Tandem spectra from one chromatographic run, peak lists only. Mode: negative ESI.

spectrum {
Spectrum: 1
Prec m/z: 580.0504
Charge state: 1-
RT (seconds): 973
MZ  Height
172.1948  7
218.9917  26
219.0183  12
237.1443  6
323.3165  7
367.0356  98
491.0456  16
510.5919  7
511.0468  10
559.0346  26
560.0443  19
576.0652  7
580.0505  999
}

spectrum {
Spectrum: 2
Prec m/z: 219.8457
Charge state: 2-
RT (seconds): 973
MZ  Height
60.5843  8
125.8722  6
129.8665  20
143.8982  16
158.8854  10
159.8944  22
160.8416  200
160.8920  5
166.8669  7
184.8766  13
187.8887  8
201.8346  26
201.8792  12
202.8868  14
219.8456  999
}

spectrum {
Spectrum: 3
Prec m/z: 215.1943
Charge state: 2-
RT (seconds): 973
MZ  Height
58.0732  22
60.5837  31
61.5783  21
61.9875  24
78.9179  28
116.9950  31
122.8936  39
125.8725  999
126.8807  87
127.8698  35
128.9955  93
153.0929  24
153.1282  47
157.8626  286
159.0425  59
166.9925  128
170.8705  50
171.1014  28
175.0007  25
175.0557  29
182.8588  281
186.7569  23
186.8989  25
187.0153  21
194.9878  249
195.0065  60
197.1181  56
219.1156  105
}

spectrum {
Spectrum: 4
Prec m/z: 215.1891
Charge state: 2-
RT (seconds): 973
MZ  Height
59.0628  37
60.5846  59
61.2603  27
63.9762  27
65.7244  31
89.3876  26
116.9948  52
122.8935  45
125.8725  999
126.8805  74
128.9949  87
131.1653  27
153.1279  59
157.8625  257
159.0424  65
166.9925  210
167.0058  34
170.8703  40
182.8597  268
188.0598  32
194.9871  310
195.0066  76
197.1179  50
219.1079  85
}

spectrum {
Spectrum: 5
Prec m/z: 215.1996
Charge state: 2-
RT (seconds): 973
MZ  Height
99.9248  23
122.8934  20
125.8725  999
126.8808  72
128.9953  61
153.1278  28
157.8624  275
159.0432  44
166.9921  131
170.8705  44
171.1029  29
182.8598  261
194.9876  204
195.0063  35
197.1187  40
219.1073  89
}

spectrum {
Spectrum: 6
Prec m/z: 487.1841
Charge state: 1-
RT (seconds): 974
MZ  Height
73.0398  754
85.0398  67
173.0586  100
215.9539  241
259.1068  999
426.9969  35
446.9960  32
487.1840  661
}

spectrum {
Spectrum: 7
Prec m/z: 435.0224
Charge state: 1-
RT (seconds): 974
MZ  Height
219.0938  13
219.1188  9
254.9195  6
327.0077  27
347.0110  22
367.0185  8
374.9926  12
394.9981  10
415.0187  26
435.0237  999
}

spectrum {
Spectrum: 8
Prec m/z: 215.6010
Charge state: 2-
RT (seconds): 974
MZ  Height
60.9439  34
122.8935  26
125.8725  999
126.8802  85
128.9951  29
157.8627  263
159.0422  25
166.9921  78
170.8706  47
182.8597  60
194.9873  111
195.0066  27
}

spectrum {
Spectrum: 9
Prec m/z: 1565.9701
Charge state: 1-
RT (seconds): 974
MZ  Height
186.8645  276
219.0031  571
219.0292  999
225.0006  300
291.2926  343
307.9554  311
383.5127  326
690.9437  362
827.7162  348
950.1165  313
1405.9409  453
}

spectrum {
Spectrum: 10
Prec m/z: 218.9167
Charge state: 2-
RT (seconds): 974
MZ  Height
60.5847  43
61.9874  55
101.0657  37
110.3519  38
127.8698  52
129.8668  95
132.9902  60
135.0250  40
142.8980  131
143.8982  83
153.3750  44
154.9915  63
157.8851  95
158.8935  167
159.8935  105
160.8417  999
170.9882  205
174.9895  540
175.0379  105
178.9927  221
183.4476  37
186.8880  53
190.9927  92
198.9828  208
198.9993  255
199.0172  49
201.8355  94
202.8868  50
}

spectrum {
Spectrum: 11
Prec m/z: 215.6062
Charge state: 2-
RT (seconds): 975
MZ  Height
60.5736  28
122.8937  28
125.8725  999
126.8804  61
128.9957  28
153.1283  30
157.8627  289
159.0425  29
166.9924  55
170.8707  54
182.8597  62
194.9875  135
195.0053  20
197.1187  28
219.4941  27
219.5187  33
}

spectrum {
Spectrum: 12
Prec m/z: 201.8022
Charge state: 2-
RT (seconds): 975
MZ  Height
141.8673  24
158.8925  26
159.8934  404
160.8925  25
164.8357  999
166.8328  315
201.8020  825
219.8455  33
}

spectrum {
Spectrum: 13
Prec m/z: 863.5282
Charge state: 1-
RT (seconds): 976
MZ  Height
60.9374  401
60.9401  625
204.7640  392
213.0145  999
715.3934  381
}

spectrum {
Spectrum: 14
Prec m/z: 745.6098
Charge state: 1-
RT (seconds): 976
MZ  Height
55.9139  833
85.8929  730
90.0647  729
335.8045  828
485.9233  999
515.9776  901
}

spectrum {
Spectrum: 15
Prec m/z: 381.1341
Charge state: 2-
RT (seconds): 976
MZ  Height
60.7117  35
61.0316  18
75.3758  17
96.9590  49
154.0526  89
160.8412  22
208.0750  119
216.4226  162
240.0644  97
300.9924  29
320.9955  25
340.9811  132
360.9985  56
381.1342  999
}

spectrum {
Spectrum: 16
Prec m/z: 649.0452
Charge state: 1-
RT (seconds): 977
MZ  Height
60.9375  14
60.9404  18
213.0144  26
347.0132  22
367.0185  21
387.0254  24
403.0316  11
435.0241  226
436.0311  13
521.0232  12
580.0519  25
629.0411  22
649.0464  999
}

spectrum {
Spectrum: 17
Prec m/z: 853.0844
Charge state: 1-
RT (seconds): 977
MZ  Height
77.9483  215
91.9414  209
302.1602  187
307.8521  173
312.6752  172
536.0656  233
661.7859  216
666.7241  202
853.0823  999
}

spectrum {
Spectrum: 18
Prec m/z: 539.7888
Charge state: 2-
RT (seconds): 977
MZ  Height
52.6609  110
55.0268  121
60.6184  117
99.9248  176
102.9482  322
108.4206  113
121.2732  107
130.8888  136
146.9382  999
174.8786  329
175.9424  172
186.7336  127
187.9420  394
190.9290  414
218.1308  643
218.8693  195
231.9326  146
236.8819  286
280.8700  419
293.5941  110
352.8541  253
}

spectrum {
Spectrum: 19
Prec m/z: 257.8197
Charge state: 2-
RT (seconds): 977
MZ  Height
218.1242  31
219.8456  482
221.8425  999
257.8186  25
}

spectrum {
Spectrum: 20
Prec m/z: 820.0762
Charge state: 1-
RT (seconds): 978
MZ  Height
98.9635  94
157.0941  105
215.9929  999
275.0598  108
373.9922  102
606.3229  110
627.2048  97
820.0766  763
}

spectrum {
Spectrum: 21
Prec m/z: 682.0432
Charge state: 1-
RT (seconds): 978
MZ  Height
52.0718  32
92.9950  31
143.0108  175
175.8948  31
213.0145  374
218.7513  43
218.7773  115
229.0093  64
239.0119  56
301.2264  27
453.0335  999
633.5585  34
650.0512  105
682.0450  466
}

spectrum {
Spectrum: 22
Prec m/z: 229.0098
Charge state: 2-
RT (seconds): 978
MZ  Height
60.9445  10
60.9473  10
80.9159  296
92.9947  22
99.9250  87
100.9250  95
101.9235  11
125.8725  54
140.9954  12
142.9923  13
157.8627  12
161.0013  15
178.9934  11
180.9900  12
181.0072  18
182.8271  15
184.9225  12
185.0585  15
186.8743  10
188.9968  28
200.9961  10
204.8843  36
209.0031  45
211.1344  15
218.7569  22
229.0101  999
246.8081  14
246.9319  17
}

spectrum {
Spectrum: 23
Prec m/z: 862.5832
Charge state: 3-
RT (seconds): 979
MZ  Height
701.9261  999
}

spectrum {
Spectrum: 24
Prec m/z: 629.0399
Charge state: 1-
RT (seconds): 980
MZ  Height
78.9172  11
93.1059  13
102.8910  12
277.3242  15
301.7028  29
501.0204  16
629.0395  999
}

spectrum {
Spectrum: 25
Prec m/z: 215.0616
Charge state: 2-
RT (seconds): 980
MZ  Height
55.0181  34
56.7857  26
59.0127  31
60.5842  41
61.3659  29
65.2800  27
75.5426  27
78.9178  32
116.9957  36
125.8725  999
126.8807  84
128.9953  95
153.1278  55
157.8628  229
159.0427  74
164.9958  34
166.9923  178
167.0079  35
170.8703  43
171.1013  35
172.4480  25
182.8596  367
186.9987  30
194.9876  343
195.0070  73
197.1181  63
203.4530  30
219.1275  127
}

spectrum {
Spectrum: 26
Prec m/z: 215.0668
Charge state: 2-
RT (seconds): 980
MZ  Height
59.1956  31
60.5834  46
64.5811  30
96.3151  31
116.9952  34
122.8936  54
125.8726  999
126.8803  89
128.9948  97
141.0428  25
153.0919  34
153.1279  54
157.8628  252
159.0429  65
164.9948  41
166.9927  173
167.0065  32
170.8699  37
171.1021  30
175.0014  49
182.8592  366
194.9872  338
195.0072  80
196.9659  27
215.0693  87
219.1261  140
235.9300  30
}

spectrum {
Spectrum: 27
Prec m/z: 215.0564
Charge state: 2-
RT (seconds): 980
MZ  Height
50.9406  27
57.3773  26
60.5829  45
67.0057  26
84.0699  24
116.9956  62
118.5955  27
122.8932  52
125.8725  999
126.8801  79
127.8701  25
128.9953  98
153.1284  33
157.8625  261
159.0422  102
164.9954  35
166.9923  216
170.8705  65
171.1021  31
174.9995  29
177.8797  27
182.8594  429
194.9873  347
195.0073  92
197.1185  68
219.1186  105
}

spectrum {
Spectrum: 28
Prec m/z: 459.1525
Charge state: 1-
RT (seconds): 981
MZ  Height
245.0911  999
419.0041  21
438.9908  20
459.1525  265
}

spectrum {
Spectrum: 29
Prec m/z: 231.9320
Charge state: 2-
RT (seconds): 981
MZ  Height
60.9400  50
84.9377  195
85.9457  85
98.9536  36
99.9250  862
100.9258  53
100.9327  347
113.9405  93
115.9199  575
116.9277  496
127.8695  369
128.8772  53
128.9276  79
129.9358  379
141.9357  85
142.9437  340
143.9515  436
144.9226  252
147.9466  117
157.9314  150
159.0424  38
159.8599  58
160.0457  57
175.9416  999
186.9341  457
187.9418  624
212.0021  37
218.9240  107
}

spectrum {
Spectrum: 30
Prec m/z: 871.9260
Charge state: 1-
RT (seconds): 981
MZ  Height
61.4007  171
82.7392  166
88.3288  153
125.4161  193
217.4420  959
523.9073  171
871.9240  999
}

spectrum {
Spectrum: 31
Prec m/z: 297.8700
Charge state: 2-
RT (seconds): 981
MZ  Height
112.9848  23
134.8936  26
210.8912  23
218.8302  36
218.8561  23
219.8456  408
228.9036  55
242.9187  41
244.9356  22
246.8693  207
260.8853  301
261.8930  999
297.8711  27
}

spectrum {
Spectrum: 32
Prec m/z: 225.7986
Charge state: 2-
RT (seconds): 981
MZ  Height
97.9303  30
99.9249  999
100.9250  31
204.9900  23
225.7986  118
243.8094  146
}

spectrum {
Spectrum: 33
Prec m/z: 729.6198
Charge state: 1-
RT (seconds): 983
MZ  Height
59.0306  281
60.9399  630
148.1107  281
301.7044  999
701.7743  353
}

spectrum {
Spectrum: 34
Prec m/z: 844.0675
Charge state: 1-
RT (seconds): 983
MZ  Height
60.9372  999
60.9446  806
60.9476  684
81.8711  498
115.9201  640
153.8686  585
240.2627  562
462.4788  553
506.3120  596
549.5471  766
701.9042  851
844.0610  807
}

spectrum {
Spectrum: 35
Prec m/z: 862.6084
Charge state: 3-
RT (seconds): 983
MZ  Height
701.7934  999
}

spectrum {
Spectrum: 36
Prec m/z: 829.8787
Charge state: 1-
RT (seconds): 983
MZ  Height
172.8313  183
248.0687  187
273.8438  164
829.8816  999
}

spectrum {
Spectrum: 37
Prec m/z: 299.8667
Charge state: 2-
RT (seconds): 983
MZ  Height
60.6486  26
68.9948  65
99.9251  24
112.9848  206
127.8693  29
147.0261  20
162.8386  20
175.9416  22
187.9416  57
210.8929  23
217.3869  31
217.4120  84
219.8458  215
221.8426  430
221.8656  24
228.9013  31
230.9009  31
242.9196  48
244.9155  24
246.8695  103
248.8670  191
260.8849  121
261.8929  470
262.8819  286
263.8901  999
299.8682  41
}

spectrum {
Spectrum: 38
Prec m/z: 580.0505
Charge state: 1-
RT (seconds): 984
MZ  Height
87.1031  7
218.9855  15
219.0114  18
367.0363  83
491.0505  8
511.0396  10
559.0350  21
560.0449  15
580.0504  999
}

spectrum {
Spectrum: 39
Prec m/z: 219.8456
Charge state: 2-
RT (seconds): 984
MZ  Height
60.5835  5
125.8725  6
129.8666  24
143.8981  16
158.8855  11
159.8938  19
160.8416  224
177.9027  5
184.8765  13
187.8884  10
201.8353  24
201.8799  9
202.8876  15
219.8456  999
}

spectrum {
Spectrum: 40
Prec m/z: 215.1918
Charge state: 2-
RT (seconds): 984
MZ  Height
60.5831  34
61.9874  23
88.5014  24
116.9952  48
122.8935  35
125.8725  999
126.8807  56
127.8691  24
128.9954  71
153.1278  33
157.8628  258
159.0424  38
166.9924  135
170.8710  53
171.1019  25
182.8601  252
194.9876  231
195.0068  54
197.1176  47
219.1308  53
}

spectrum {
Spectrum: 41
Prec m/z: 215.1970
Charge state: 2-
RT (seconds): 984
MZ  Height
60.5817  29
61.9874  25
64.8766  22
69.3917  21
71.5149  28
116.9950  49
122.8934  33
125.8725  999
126.8808  83
128.9954  81
153.1277  49
157.8626  289
159.0427  64
166.9922  140
170.8705  41
171.1018  27
175.0017  26
182.8598  250
194.9879  225
195.0077  61
197.1177  30
199.3712  24
219.1102  94
}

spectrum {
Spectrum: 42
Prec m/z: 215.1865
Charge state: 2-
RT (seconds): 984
MZ  Height
51.2387  20
60.5832  27
61.9872  21
106.0874  21
112.6368  21
116.9960  26
122.8930  37
125.8725  999
126.8806  53
127.8701  23
128.9951  73
153.1278  41
157.8625  263
159.0426  51
166.9924  139
167.0082  30
170.8707  33
171.1019  37
175.0013  31
182.8598  241
194.9874  215
195.0076  58
197.1184  43
219.0899  40
219.1154  68
}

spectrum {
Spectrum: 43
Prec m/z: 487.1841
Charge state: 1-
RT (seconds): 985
MZ  Height
73.0397  727
85.0397  83
173.0579  110
179.9336  27
218.0634  153
222.8604  24
259.1069  999
301.1157  31
446.9864  26
487.1833  559
}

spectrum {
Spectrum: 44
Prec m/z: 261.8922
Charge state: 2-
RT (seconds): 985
MZ  Height
60.9369  23
60.9400  35
99.9247  112
125.8724  28
153.8680  146
160.8417  794
162.8383  56
184.8762  42
201.8347  35
202.8873  86
210.8913  95
219.8455  999
220.8533  77
223.8394  196
224.9089  57
225.7980  131
225.8360  42
228.9028  242
242.9186  210
243.8098  126
246.8693  403
261.8929  544
}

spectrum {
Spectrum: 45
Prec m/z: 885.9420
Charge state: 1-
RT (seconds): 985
MZ  Height
69.0541  156
218.9297  330
218.9546  599
284.1508  195
379.3441  190
445.9223  183
885.9423  999
}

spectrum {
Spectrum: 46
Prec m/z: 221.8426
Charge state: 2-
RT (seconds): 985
MZ  Height
60.9456  16
99.9251  9
115.9195  7
118.8988  11
121.0289  19
133.0445  8
145.8985  13
147.9013  6
154.9921  16
160.8860  10
161.8936  19
162.8387  286
176.8366  57
176.9046  12
177.0342  8
177.9136  8
186.8728  14
200.9980  7
202.8859  7
203.8314  24
203.8742  10
204.8836  8
219.8452  7
221.8426  999
}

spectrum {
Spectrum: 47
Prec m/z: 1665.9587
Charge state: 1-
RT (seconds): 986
MZ  Height
137.0606  253
139.7882  248
176.5209  250
656.0290  280
712.2493  999
720.3538  272
1231.1149  260
1305.9521  315
1363.0190  281
1407.8225  315
1505.9740  300
}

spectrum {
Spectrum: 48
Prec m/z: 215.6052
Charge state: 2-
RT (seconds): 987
MZ  Height
60.5833  26
116.9952  26
125.8725  999
126.8806  63
127.8690  23
128.9955  32
153.1284  21
157.8627  312
159.0423  33
166.9919  67
170.8708  43
171.1014  22
182.8597  69
194.9875  120
195.0066  30
219.1001  55
}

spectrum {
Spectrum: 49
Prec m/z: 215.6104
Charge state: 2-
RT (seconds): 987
MZ  Height
60.5734  24
122.8933  28
125.8725  999
126.8799  89
127.8699  29
128.9953  40
153.1284  26
157.8626  332
159.0427  37
164.9962  23
166.9920  95
170.8713  40
182.8598  62
194.9876  127
195.0061  38
197.1188  41
219.4942  60
}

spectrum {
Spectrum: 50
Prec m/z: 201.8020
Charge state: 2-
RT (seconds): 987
MZ  Height
141.8676  22
158.8925  25
159.8934  431
160.8926  27
164.8358  999
166.8328  316
201.8021  831
219.8459  20
}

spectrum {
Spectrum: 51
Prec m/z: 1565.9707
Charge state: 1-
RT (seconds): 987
MZ  Height
140.4282  328
149.2848  312
301.7033  999
345.8764  325
361.6930  399
367.3482  320
371.0202  350
656.4228  388
1405.9590  558
}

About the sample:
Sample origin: Danio rerio
MS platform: Thermo Q Exactive HF-X Orbitrap
Method: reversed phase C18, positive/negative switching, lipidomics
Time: 4 weeks
Genotype: tango2 mutant
Material: muscle
Sample: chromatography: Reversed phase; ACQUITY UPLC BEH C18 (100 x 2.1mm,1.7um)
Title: Lipidomics of Tango2 Deficient and Wildtype Zebrafish Muscle Tissue
Repository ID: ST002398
